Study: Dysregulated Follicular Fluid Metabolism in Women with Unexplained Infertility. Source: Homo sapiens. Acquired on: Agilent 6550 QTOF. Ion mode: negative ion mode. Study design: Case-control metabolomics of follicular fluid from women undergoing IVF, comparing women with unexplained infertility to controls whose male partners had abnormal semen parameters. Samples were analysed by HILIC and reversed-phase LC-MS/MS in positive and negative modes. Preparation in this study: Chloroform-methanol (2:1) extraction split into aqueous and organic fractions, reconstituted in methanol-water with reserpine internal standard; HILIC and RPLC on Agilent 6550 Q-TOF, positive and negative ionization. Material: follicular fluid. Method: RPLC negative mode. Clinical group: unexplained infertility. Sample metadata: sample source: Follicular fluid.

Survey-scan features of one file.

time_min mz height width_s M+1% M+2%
17.37 140.9489 3.8e3 21 - -
17.37 176.9746 1.7e3 16 - -
17.37 299.8234 9.3e2 31 - -
17.37 165.9919 8.8e2 14 - -
17.37 262.9304 8.2e2 15 - -
17.37 191.9907 6.8e2 11 - -
17.37 139.9505 6.5e2 22 - -
17.37 238.9303 5.9e2 22 - -
17.37 200.9916 5.0e2 13 - -
17.37 137.8895 4.2e2 10 - -
17.37 183.8322 3.8e2 15 - -
17.39 132.9175 3.9e3 33 - -
17.39 178.9735 3.5e3 28 - -
17.39 148.9801 1.6e3 17 - -
17.39 166.9461 1.5e3 18 - -
17.39 130.9215 1.5e3 25 - -
17.39 124.9775 1.3e3 13 - -
17.39 246.9624 1.3e3 22 - -
17.39 138.9516 1.1e3 25 - -
17.39 186.9115 8.4e2 25 - -
17.39 262.9798 7.2e2 10 - -
17.39 188.9077 6.4e2 24 - -
17.39 148.8893 5.9e2 19 - -
17.39 264.9830 5.8e2 10 - -
17.39 272.9622 5.7e2 10 - -
17.39 124.9565 5.5e2 28 - -
17.39 264.9297 4.4e2 17 - -
17.44 134.9135 2.4e3 34 - -
17.44 236.9329 1.7e3 24 - -
17.44 136.9805 1.1e3 18 - -
17.44 190.8875 1.1e3 41 - -
17.44 212.9517 9.9e2 18 - -
17.44 244.9694 8.5e2 19 - -
17.44 222.8865 7.5e2 17 - -
17.44 206.9679 6.6e2 25 - -
17.44 134.9846 6.3e2 27 - -
17.44 266.7963 6.1e2 16 - -
17.44 184.9998 5.9e2 24 - -
17.44 126.9514 5.7e2 29 - -
17.44 261.9791 5.6e2 19 - -
17.44 118.9423 5.1e2 8 - -
17.44 245.9667 5.1e2 16 - -
17.44 183.9558 4.9e2 8 - -
17.44 201.9603 4.7e2 19 - -
17.44 100.9531 4.1e2 24 - -
17.44 145.9853 3.8e2 11 - -
17.44 165.9495 3.6e2 13 - -
17.44 173.9242 2.5e2 16 - -
17.48 168.9447 4.6e3 27 - -
17.48 160.9122 3.8e3 33 - -
17.48 158.9164 3.0e3 28 - -
17.48 152.8801 1.1e3 64 - -
17.48 216.9226 1.1e3 12 - -
17.48 185.9527 6.2e2 16 - -
17.48 135.0205 3.9e2 11 - -
17.51 144.9428 2.4e3 30 - -
17.51 296.9027 1.5e3 40 - -
17.51 228.9557 1.4e3 34 - -
17.51 248.9187 1.2e3 30 - -
17.51 202.9142 1.1e3 24 - -
17.51 256.9497 1.1e3 20 - -
17.51 157.9516 7.7e2 34 - -
17.51 114.9509 6.3e2 33 - -
17.51 221.9223 5.4e2 33 - -
17.51 244.9229 4.7e2 19 - -
17.51 282.9303 4.7e2 14 - -
17.51 175.9178 4.3e2 33 - -
17.51 121.9865 4.1e2 9 - -
17.51 411.6469 3.6e2 27 - -
17.51 226.8431 3.5e2 11 - -
17.53 172.9229 3.8e3 34 - -
17.53 176.9132 3.0e3 29 - -
17.53 200.9580 2.8e3 24 - -
17.53 194.9237 2.1e3 46 - -
17.53 246.9210 2.1e3 39 - -
17.53 212.8900 1.6e3 36 - -
17.53 196.9391 1.6e3 25 - -
17.53 238.8882 9.5e2 30 - -
17.53 276.8794 5.7e2 31 - -
17.53 126.9761 5.6e2 24 - -
17.53 204.9185 4.9e2 8 - -
17.53 295.9465 3.4e2 13 - -
17.53 326.8117 3.2e2 13 - -
17.55 230.9508 5.1e3 32 - -
17.55 200.9164 2.9e3 34 - -
17.55 218.9255 2.8e3 38 - -
17.55 210.9444 1.8e3 33 - -
17.55 296.9446 1.3e3 41 - -
17.55 192.8818 1.0e3 10 - -
17.55 165.8378 8.4e2 14 - -
17.55 264.7754 8.4e2 28 - -
17.55 298.8965 6.7e2 11 - -
17.55 281.2414 4.6e2 11 - -
17.55 254.8430 4.3e2 10 - -
17.55 328.8611 4.2e2 9 - -
17.55 298.9395 2.8e2 6 - -
17.56 202.9564 2.8e3 25 - -
17.56 220.8456 1.9e3 14 - -
17.56 252.9381 1.4e3 53 - -
17.56 278.9359 1.0e3 31 - -
17.56 256.8177 7.8e2 57 - -
17.56 294.8479 6.9e2 24 - -
17.56 290.8375 4.3e2 16 - -
17.56 175.8364 4.1e2 10 - -
17.56 271.8273 3.8e2 7 - -
17.58 192.9275 4.7e3 43 - -
17.58 232.9325 2.0e3 9 - -
17.58 222.9190 1.8e3 29 - -
17.58 208.8980 1.7e3 39 - -
17.58 260.9250 1.0e3 34 - -
17.58 108.9856 8.7e2 27 - -
17.58 266.8477 8.2e2 10 - -
17.58 220.9793 6.7e2 7 - -
17.58 261.8085 6.5e2 18 - -
17.58 268.8501 4.4e2 16 - -
17.58 286.9070 4.0e2 14 - -
17.58 260.8121 3.9e2 6 - -
17.61 154.9564 3.6e3 36 - -
17.61 182.9500 2.8e3 39 - -
17.61 232.9288 1.7e3 26 - -
17.61 250.8963 1.2e3 41 - -
17.61 204.9517 1.1e3 27 - -
17.61 278.8784 8.5e2 9 - -
17.61 312.8742 7.0e2 17 - -
17.61 248.8877 6.4e2 9 - -
17.61 310.9077 5.8e2 16 - -
17.61 231.9502 3.8e2 12 - -
17.63 234.9275 4.3e3 125 18 -
17.63 280.9325 2.2e3 44 - -
17.63 216.9193 1.2e3 11 - -
17.63 214.9218 1.1e3 44 - -
17.63 114.9289 6.2e2 33 - -
17.63 230.8439 5.2e2 10 - -
17.63 372.9278 4.2e2 10 - -
17.63 181.9725 4.2e2 10 - -
17.63 222.9941 3.9e2 10 - -
17.63 295.9503 3.9e2 14 - -
17.65 252.9893 4.3e2 10 - -
17.65 254.7646 4.2e2 16 - -
17.65 191.0116 3.6e2 14 - -
17.66 268.9079 1.4e3 42 - -
17.66 288.8705 6.9e2 58 - -
17.66 181.8931 5.3e2 96 - -
17.66 126.8755 4.3e2 13 - -
17.66 132.9859 3.6e2 7 - -
17.68 210.8944 2.5e3 44 - -
17.68 256.9468 8.2e2 8 - -
17.68 217.8477 8.1e2 38 - -
17.68 348.8813 6.4e2 139 - -
17.68 304.9174 4.8e2 25 - -
17.68 288.9045 4.4e2 6 - -
17.68 258.8674 3.7e2 7 - -
17.68 203.8338 3.5e2 7 - -
17.68 150.9443 3.2e2 10 - -
17.70 120.9333 3.6e2 12 - -
17.71 176.9575 6.3e2 10 - -
17.71 230.8764 5.9e2 24 - -
17.71 186.9944 4.5e2 18 - -
17.71 292.8982 4.4e2 15 - -
17.73 236.9263 1.0e3 12 - -
17.73 279.8521 8.9e2 32 - -
17.73 266.7971 8.4e2 12 - -
17.73 281.2438 7.2e2 14 - -
17.73 286.8756 6.9e2 42 - -
17.73 146.0216 3.8e2 22 - -
17.75 270.9037 3.5e3 69 - -
17.75 306.9316 8.3e2 35 - -
17.75 298.9010 7.0e2 18 - -
17.75 266.8513 4.9e2 24 - -
17.75 262.8518 4.2e2 10 - -
17.76 192.8821 9.4e2 28 - -
17.76 185.9462 5.6e2 9 - -
17.76 112.9206 3.8e2 13 - -
17.78 272.9005 1.4e3 112 - -
17.78 256.9499 6.9e2 19 - -
17.78 315.8270 6.1e2 43 - -
17.78 356.9131 6.0e2 13 - -
17.78 168.9860 5.8e2 11 - -
17.78 202.9913 4.6e2 8 - -
17.78 206.8657 4.2e2 12 - -
17.78 118.8975 3.0e2 12 - -
17.81 159.8529 9.5e2 12 - -
17.81 170.8314 8.4e2 12 - -
17.81 131.8859 5.7e2 49 - -
17.81 314.8628 4.3e2 9 - -
17.84 279.2257 4.7e2 12 - -
17.84 136.8607 3.7e2 11 - -
17.84 176.9931 3.3e2 7 - -
17.90 230.9819 7.5e2 18 - -
17.90 271.9041 6.6e2 21 - -
17.90 218.9805 5.2e2 14 - -
17.90 130.9611 3.1e2 11 - -
17.90 195.0028 3.0e2 11 - -
17.93 236.9308 7.8e2 18 - -
17.93 338.8920 5.2e2 8 - -
17.93 310.9096 4.8e2 12 - -
17.93 278.8779 4.5e2 12 - -
17.93 138.9609 3.9e2 10 - -
17.93 159.8726 3.8e2 4 - -
17.95 331.9092 5.2e2 13 - -
17.96 188.9775 6.0e2 24 - -
17.96 208.8422 5.9e2 12 - -
17.96 413.6429 5.1e2 54 - -
17.96 278.9338 4.5e2 11 - -
17.96 286.8723 3.9e2 9 - -
17.98 128.9928 4.2e2 14 - -
17.98 320.7363 3.4e2 15 - -
18.01 170.8799 1.4e3 19 - -
18.01 186.9946 4.9e2 20 - -
18.01 288.9099 3.3e2 9 - -
18.03 216.9175 8.8e2 9 - -
18.03 256.7626 7.0e2 60 - -
18.03 264.7748 6.4e2 23 - -
18.03 173.8392 4.6e2 12 - -
18.03 284.9946 4.5e2 30 - -
18.03 261.8086 4.2e2 30 - -
18.05 159.8565 8.0e2 7 - -
18.05 228.8428 7.5e2 12 - -
18.05 220.9806 5.6e2 36 - -
18.05 171.0162 5.5e2 39 - -
18.05 258.9140 4.5e2 10 - -
18.05 138.9423 4.1e2 10 - -
18.05 167.8315 4.0e2 8 - -
18.05 224.9898 3.9e2 12 - -
18.05 182.9822 3.5e2 7 - -
18.08 194.9845 4.0e2 7 - -
18.10 299.8227 3.6e2 6 - -
18.11 132.8649 9.0e2 25 - -
18.11 230.9844 4.2e2 7 - -
18.13 210.9445 9.1e2 29 - -
18.13 260.9264 5.7e2 11 - -
18.13 248.9225 3.7e2 9 - -
18.15 140.9127 8.3e2 10 - -
18.15 234.8592 5.9e2 11 - -
18.15 206.8193 4.7e2 11 - -
18.16 145.8797 3.6e2 20 - -
18.16 186.9449 3.3e2 9 - -
18.18 192.8799 6.0e2 17 - -
18.18 276.8773 3.2e2 10 - -
18.21 236.9042 8.4e2 12 - -
18.21 172.8763 7.6e2 28 - -
18.21 126.8999 5.5e2 85 - -
18.21 198.9953 5.1e2 11 - -
18.21 155.8998 3.4e2 9 - -
18.21 281.8471 3.1e2 12 - -
18.23 232.9263 1.1e3 14 - -
18.23 212.8894 9.7e2 90 - -
18.23 154.9875 6.7e2 55 - -
18.23 168.9866 5.0e2 24 - -
18.25 258.8145 7.4e2 59 - -
18.25 176.9933 3.9e2 20 - -
18.26 194.9840 5.6e2 9 - -
18.26 210.8384 4.2e2 7 - -
18.26 208.8436 4.1e2 9 - -
18.28 228.8444 7.4e2 10 - -
18.30 170.8793 1.7e3 49 - -
18.30 152.8769 7.8e2 5 - -
18.30 229.8697 5.7e2 35 - -
18.30 314.8728 3.7e2 21 - -
18.30 284.2614 3.6e2 15 - -
18.30 241.0033 3.2e2 7 - -
18.31 159.8512 6.8e2 14 - -
18.31 256.9494 5.6e2 14 - -
18.33 190.8877 7.1e2 29 - -
18.33 256.8178 6.3e2 4 - -
18.33 204.9829 5.9e2 12 - -
18.33 196.9807 5.3e2 16 - -
18.33 142.9888 5.0e2 103 - -
18.33 114.9305 3.2e2 8 - -
18.35 172.9531 1.3e3 62 - -
18.35 178.9713 1.0e3 16 - -
18.35 252.8905 5.2e2 27 - -
18.35 262.8476 3.4e2 8 - -
18.35 185.9483 3.2e2 11 - -
18.36 144.9868 4.2e2 15 - -
18.38 252.9378 1.2e3 116 - -
18.38 356.9134 5.7e2 47 - -
18.38 126.9996 4.4e2 16 - -
18.38 198.9992 4.0e2 9 - -
18.38 271.9021 3.1e2 7 - -
18.41 192.8830 7.5e2 16 - -
18.41 250.8974 7.2e2 26 - -
18.41 162.9953 6.2e2 30 - -
18.41 172.8765 5.8e2 5 - -
18.43 268.7944 1.0e3 116 - -
18.43 202.7983 7.6e2 67 - -
18.43 186.8698 7.3e2 9 - -
18.43 315.8274 4.8e2 35 - -
18.43 150.9778 4.1e2 34 - -
18.43 206.8589 3.7e2 6 - -
18.43 413.6444 3.2e2 6 - -
18.45 228.8414 7.3e2 33 - -
18.45 159.8559 5.8e2 25 - -
18.45 196.9347 4.8e2 10 - -
18.45 279.2284 3.7e2 20 - -
18.46 260.9234 7.4e2 28 - -
18.46 158.9757 4.4e2 24 - -
18.46 157.9524 4.3e2 27 - -
18.48 256.7620 1.0e3 31 - -
18.48 217.8452 9.0e2 98 - -
18.48 250.8925 6.2e2 13 - -
18.48 121.0260 3.9e2 21 - -
18.48 145.8802 3.7e2 15 - -
18.50 170.8321 6.5e2 14 - -
18.51 230.8392 7.0e2 36 - -
18.51 173.8383 4.5e2 19 - -
18.51 180.8552 4.0e2 12 - -
18.53 232.9257 8.8e2 31 - -
18.53 266.7924 7.2e2 25 - -
18.53 196.9207 4.8e2 14 - -
18.53 284.9932 4.3e2 11 - -
18.53 224.9927 4.2e2 8 - -
18.53 210.8382 3.8e2 8 - -
18.55 260.7820 8.2e2 62 - -
18.55 154.9888 7.2e2 68 - -
18.55 152.8786 6.9e2 16 - -
18.55 148.9460 6.5e2 76 - -
18.55 286.8747 5.1e2 11 - -
18.55 146.9837 4.9e2 23 - -
18.55 206.8589 4.8e2 10 - -
18.55 310.9094 3.3e2 11 - -
18.56 258.8150 7.8e2 12 - -
18.56 256.9498 5.3e2 7 - -
18.56 270.7970 4.8e2 9 - -
18.60 114.9294 4.5e2 7 - -
18.60 298.8994 4.5e2 10 - -
18.63 204.9825 7.9e2 9 - -
18.63 230.9828 7.7e2 23 - -
18.63 116.9473 4.9e2 12 - -
18.63 261.8089 4.7e2 43 - -
18.63 130.9635 4.6e2 37 - -
18.63 281.8484 3.7e2 10 - -
18.65 180.9715 1.7e3 31 - -
18.65 132.8645 1.1e3 21 - -
18.65 246.9180 7.0e2 17 - -
18.65 216.9138 6.1e2 10 - -
18.65 155.9028 4.0e2 21 - -
18.65 200.9593 4.0e2 12 - -
18.66 186.8670 7.9e2 16 - -
18.66 258.7590 7.6e2 43 - -
18.66 194.9857 4.6e2 22 - -
18.68 266.7972 7.5e2 11 - -
18.68 253.8213 7.1e2 39 - -
18.68 250.8945 6.5e2 5 - -
18.68 172.8754 6.5e2 5 - -
18.68 162.0132 6.0e2 8 - -
18.68 186.9926 5.1e2 10 - -
18.70 141.8861 2.2e3 152 - -
18.70 264.7773 1.1e3 39 - -
18.70 216.9166 8.9e2 36 - -
18.70 162.9970 8.5e2 10 - -
18.70 254.7640 7.0e2 71 - -
18.70 143.8614 5.2e2 6 - -
18.70 267.8405 3.3e2 9 - -
18.71 141.8650 8.1e2 20 - -
18.71 256.9490 6.1e2 27 - -
18.71 202.8242 5.9e2 67 - -
18.71 220.9806 4.6e2 7 - -
18.71 126.8969 4.1e2 16 - -
18.71 234.8564 2.9e2 8 - -
18.73 178.9736 9.5e2 25 - -
18.73 314.7196 3.9e2 11 - -
18.73 317.0013 3.3e2 11 - -
18.73 272.7935 3.1e2 15 - -
18.75 165.8347 7.9e2 24 - -
18.75 204.8208 7.0e2 99 - -
18.75 252.8928 5.9e2 37 - -
18.75 196.9825 5.5e2 9 - -
18.75 278.9328 5.4e2 8 - -
18.75 151.9153 4.4e2 28 - -
18.75 186.9509 3.4e2 8 - -
18.76 185.8693 6.7e2 12 - -
18.76 312.9032 5.1e2 10 - -
18.76 224.9919 4.4e2 24 - -
18.80 185.8723 8.3e2 35 - -
18.80 302.9858 4.3e2 9 - -
18.82 176.9128 1.1e3 112 - -
18.82 236.9026 6.1e2 9 - -
18.82 162.9945 4.9e2 14 - -
18.82 137.0205 4.0e2 22 - -
18.82 276.8204 3.4e2 8 - -
18.83 110.9050 1.2e3 85 - -
18.83 266.7896 8.1e2 34 - -
18.83 135.8937 5.2e2 10 - -
18.83 214.8509 5.2e2 39 - -
18.83 198.9942 4.7e2 9 - -
18.83 196.9386 4.7e2 29 - -
18.83 286.8684 4.6e2 11 - -
18.83 298.8988 3.6e2 14 - -
18.83 196.9993 3.3e2 14 - -
18.85 256.7621 1.2e3 59 - -
18.85 218.9264 1.2e3 25 - -
18.85 200.9564 6.1e2 63 - -
18.85 235.9267 5.5e2 13 - -
18.85 320.7365 5.0e2 46 - -
18.85 226.9913 4.5e2 17 - -
18.87 204.9857 7.3e2 35 - -
18.87 308.9944 4.1e2 13 - -
18.88 154.9511 1.3e3 29 - -
18.88 186.8698 1.0e3 57 - -
